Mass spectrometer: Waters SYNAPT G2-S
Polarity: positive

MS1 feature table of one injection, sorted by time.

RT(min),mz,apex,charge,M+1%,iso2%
21.00,908.212,3.6e2,-,-,-
21.00,408.220,2.5e2,-,-,-
21.01,354.287,3.7e2,-,-,-
21.01,529.383,2.9e2,-,-,-
21.01,407.224,3.8e2,-,-,-
21.01,303.213,3.6e2,-,-,-
21.01,374.256,3.2e2,2,44,-
21.01,425.300,2.8e2,-,-,-
21.02,468.123,3.1e2,-,-,-
21.02,373.255,2.6e2,-,-,-
21.02,270.318,2.5e2,-,-,-
21.05,439.061,4.4e2,2,58,-
21.05,388.255,4.1e2,-,-,-
21.05,331.169,3.2e2,-,-,-
21.05,444.352,2.9e2,1,33,-
21.05,868.135,2.8e2,-,-,-
21.05,564.331,2.8e2,-,-,-
21.05,466.819,2.3e2,-,-,-
21.06,658.512,4.1e2,-,-,-
21.06,702.543,2.7e2,1,60,-
21.06,434.255,2.3e2,-,-,-
21.06,367.925,2.6e2,3,75,-
21.06,439.066,2.6e2,-,-,-
21.06,600.472,2.4e2,-,-,-
21.06,268.302,4.1e2,-,-,-
21.06,419.586,3.1e2,-,-,-
21.06,371.108,2.5e2,-,-,-
21.06,348.326,2.3e2,-,-,-
21.07,499.295,2.7e2,-,-,-
21.07,570.459,2.7e2,-,-,-
21.07,337.356,2.5e2,-,-,-
21.07,428.043,2.4e2,-,-,-
21.07,373.260,3.4e2,-,-,-
21.07,452.320,2.6e2,-,-,-
21.08,862.156,2.6e2,-,-,-
21.09,372.103,2.5e2,-,-,-
21.09,355.371,2.4e2,-,-,-
21.09,841.178,4.0e2,-,-,-
21.09,467.128,3.8e2,-,-,-
21.10,281.053,3.2e2,-,-,-
